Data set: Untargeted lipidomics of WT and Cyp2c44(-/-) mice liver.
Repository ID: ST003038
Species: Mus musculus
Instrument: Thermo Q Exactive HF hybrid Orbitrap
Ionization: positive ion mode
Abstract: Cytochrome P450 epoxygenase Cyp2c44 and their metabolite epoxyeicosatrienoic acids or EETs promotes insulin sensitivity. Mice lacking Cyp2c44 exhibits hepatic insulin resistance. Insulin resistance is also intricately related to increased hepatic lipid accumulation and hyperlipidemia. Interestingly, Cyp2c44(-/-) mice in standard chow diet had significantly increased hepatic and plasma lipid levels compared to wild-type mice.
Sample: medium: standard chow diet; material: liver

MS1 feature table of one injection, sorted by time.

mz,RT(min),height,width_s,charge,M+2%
557.457,7.39,4.5e6,4,1,-
526.409,7.39,4.0e6,4,1,-
510.451,7.39,3.6e6,5,1,-
528.498,7.39,3.0e6,11,1,-
889.499,7.39,1.2e6,5,1,-
221.132,7.39,1.1e6,4,-,-
435.419,7.41,5.1e6,5,1,-
605.440,7.41,3.0e6,20,-,-
607.477,7.41,2.4e6,14,-,-
849.511,7.41,2.0e6,6,-,-
494.360,7.41,1.8e6,5,1,-
496.435,7.41,1.2e6,4,-,-
638.499,7.42,4.4e6,15,1,-
519.440,7.42,3.2e6,3,-,-
510.370,7.42,3.0e6,5,1,-
536.467,7.42,1.8e6,3,-,-
435.346,7.42,1.3e6,3,-,-
440.373,7.44,8.7e6,3,1,-
874.582,7.44,4.9e6,7,1,22
403.357,7.44,3.3e6,3,-,-
423.346,7.44,3.0e6,3,-,-
906.572,7.44,2.9e6,13,1,-
312.326,7.44,2.3e6,3,-,-
748.514,7.44,1.5e6,8,1,-
840.540,7.44,1.2e6,4,1,-
610.505,7.44,1.2e6,5,-,-
856.534,7.44,9.9e5,7,-,-
437.435,7.45,1.0e7,5,1,-
804.518,7.45,5.2e6,5,1,-
456.367,7.45,5.1e6,4,1,-
622.505,7.45,4.4e6,6,-,-
341.305,7.45,2.2e6,5,-,-
299.258,7.45,1.9e6,5,-,-
698.454,7.45,1.6e6,3,-,-
439.341,7.45,1.5e6,3,-,-
568.457,7.46,1.0e7,4,-,-
763.512,7.46,5.2e6,9,-,-
854.498,7.46,2.7e6,3,1,-
552.461,7.46,2.6e6,5,1,-
347.185,7.46,1.5e6,9,-,-
522.391,7.46,1.2e6,4,-,-
804.558,7.48,7.4e6,4,1,-
496.375,7.48,5.5e6,4,1,-
788.522,7.48,5.0e6,7,1,-
714.504,7.48,2.3e6,4,-,-
809.554,7.48,1.9e6,11,-,-
682.526,7.48,1.9e6,5,1,-
465.430,7.48,1.4e6,6,-,-
740.487,7.48,1.3e6,5,-,-
654.458,7.49,6.9e6,17,1,-
507.476,7.49,2.4e6,5,1,-
666.495,7.49,2.0e6,19,-,-
505.461,7.49,1.8e6,8,1,-
780.556,7.50,7.6e6,4,1,-
856.572,7.50,7.1e6,6,1,-
802.558,7.50,5.6e6,7,1,-
936.582,7.50,2.3e6,7,1,19
642.211,7.50,1.9e6,3,-,-
361.273,7.50,1.7e6,4,-,-
930.571,7.50,1.3e6,5,1,-
843.524,7.50,1.1e6,4,-,-
786.530,7.50,1.0e6,5,-,-
854.653,7.50,9.6e5,4,1,-
393.336,7.52,7.4e6,4,1,-
484.472,7.52,4.5e6,4,1,-
810.529,7.52,4.0e6,5,1,-
410.362,7.52,3.8e6,4,1,-
730.502,7.52,3.1e6,5,1,-
832.535,7.52,2.3e6,5,1,-
406.389,7.52,2.2e6,4,-,-
467.445,7.52,2.0e6,4,-,-
806.571,7.52,1.8e6,15,1,-
776.542,7.52,1.6e6,5,1,-
837.586,7.52,1.2e6,5,-,-
460.318,7.52,1.2e6,4,-,-
834.569,7.52,1.1e6,7,1,-
882.586,7.53,7.1e6,6,1,20
864.575,7.53,4.7e6,13,-,-
777.581,7.53,4.1e6,8,-,-
470.383,7.53,3.6e6,9,1,-
620.453,7.53,3.5e6,24,1,-
468.350,7.53,3.3e6,3,1,-
754.504,7.53,2.9e6,4,1,-
419.348,7.53,2.4e6,5,1,-
537.488,7.53,1.3e6,5,-,-
437.362,7.53,1.3e6,3,-,-
869.611,7.53,9.7e5,18,-,-
454.388,7.55,9.7e6,4,1,-
880.571,7.55,3.7e6,5,1,-
824.543,7.55,3.7e6,6,1,100
901.545,7.55,3.4e6,4,-,-
554.514,7.55,3.1e6,6,1,-
816.540,7.55,2.9e6,7,-,-
920.588,7.55,1.1e6,13,-,-
598.541,7.55,1.0e6,30,-,-
776.234,7.56,9.3e6,3,1,57
812.544,7.56,4.6e6,5,-,-
585.431,7.56,3.9e6,3,1,-
559.414,7.56,3.8e6,4,1,-
684.542,7.56,1.8e6,7,1,-
658.524,7.56,1.5e6,5,-,-
401.341,7.56,1.2e6,5,-,-
760.513,7.56,1.1e6,12,1,-
646.505,7.56,1.0e6,13,-,-
624.451,7.56,1.0e6,15,-,-
539.445,7.58,7.8e6,6,1,-
385.273,7.58,5.6e6,4,1,-
819.519,7.58,5.3e6,3,1,-
750.509,7.58,1.5e6,11,1,-
732.516,7.58,1.4e6,5,1,-
814.524,7.58,1.3e6,3,1,-
608.561,7.58,1.2e6,8,-,-
788.524,7.59,8.4e6,4,1,13
337.274,7.59,7.0e6,5,1,-
606.448,7.59,7.0e6,4,1,-
830.498,7.59,5.2e6,4,1,-
870.550,7.59,3.1e6,5,1,20
209.153,7.59,2.4e6,5,-,-
740.524,7.59,1.9e6,5,1,-
575.464,7.59,1.3e6,13,-,-
796.513,7.60,8.3e6,8,1,-
301.216,7.60,3.8e6,9,1,-
738.508,7.60,2.8e6,13,-,-
799.532,7.60,1.7e6,5,-,-
568.421,7.60,1.5e6,4,1,-
221.154,7.60,1.1e6,21,-,-
784.549,7.62,9.6e6,8,1,-
764.523,7.62,5.4e6,14,1,-
672.131,7.62,3.4e6,5,1,45
840.539,7.62,2.4e6,4,1,-
413.801,7.62,2.3e6,4,2,-
794.534,7.62,2.2e6,8,-,-
832.609,7.62,1.6e6,5,-,-
638.572,7.62,1.4e6,28,1,-
864.525,7.62,1.1e6,14,-,-
573.451,7.63,8.5e6,19,1,-
590.479,7.63,4.0e6,11,1,-
640.415,7.63,3.0e6,4,1,-
595.137,7.63,2.5e6,3,1,-
426.809,7.63,2.0e6,5,2,-
623.387,7.63,1.9e6,3,-,-
596.223,7.63,1.8e6,4,-,-
902.580,7.63,1.8e6,6,1,-
317.211,7.63,1.2e6,24,-,-
670.453,7.63,9.9e5,9,-,-
452.373,7.64,5.9e6,4,1,-
431.315,7.64,3.7e6,9,1,-
636.485,7.64,3.4e6,8,1,-
696.521,7.64,3.1e6,4,1,-
668.511,7.64,3.0e6,12,1,-
828.611,7.64,2.6e6,6,1,-
592.460,7.64,1.8e6,9,-,-
407.351,7.64,1.4e6,4,-,-
610.469,7.64,1.4e6,9,-,-
652.588,7.64,1.2e6,15,-,-
886.559,7.65,6.9e6,4,1,-
808.548,7.65,5.3e6,7,1,-
698.537,7.65,3.6e6,11,1,-
770.535,7.65,3.1e6,5,1,-
444.323,7.65,2.9e6,3,-,-
645.471,7.65,2.6e6,4,1,-
748.551,7.65,2.5e6,5,1,35
571.472,7.65,2.4e6,6,1,-
716.547,7.65,2.2e6,8,1,-
589.484,7.65,1.9e6,6,-,-
498.451,7.65,1.8e6,5,-,-
605.479,7.65,1.6e6,3,-,-
498.487,7.65,1.5e6,3,-,-
682.490,7.65,1.5e6,17,1,-
679.493,7.65,1.4e6,5,-,-
315.232,7.65,1.3e6,5,-,-
669.476,7.65,1.2e6,10,-,-
870.626,7.65,1.2e6,6,-,-
692.546,7.65,1.1e6,8,-,-
818.533,7.65,1.1e6,3,-,-
608.455,7.65,1.1e6,15,-,-
892.605,7.65,1.1e6,3,-,-
207.138,7.65,1.0e6,13,-,-
752.524,7.67,9.2e6,4,1,-
603.426,7.67,6.8e6,11,1,-
347.185,7.67,6.5e6,11,1,-
659.391,7.67,5.7e6,4,1,-
862.562,7.67,5.4e6,6,1,-
792.577,7.67,4.9e6,4,1,24
624.520,7.67,4.2e6,7,1,16
730.502,7.67,4.0e6,4,1,-
629.440,7.67,3.9e6,4,-,-
801.548,7.67,3.3e6,4,-,-
664.515,7.67,3.3e6,4,1,-
647.486,7.67,3.1e6,4,1,-
671.489,7.67,2.9e6,8,-,-
673.503,7.67,2.7e6,4,1,-
784.493,7.67,2.7e6,4,1,-
936.583,7.67,2.4e6,6,-,-
690.531,7.67,2.2e6,6,1,-
441.297,7.67,2.0e6,3,-,-
612.557,7.67,1.9e6,8,1,-
650.500,7.67,1.9e6,13,1,-
768.557,7.67,1.8e6,5,1,-
627.424,7.67,1.8e6,4,-,-
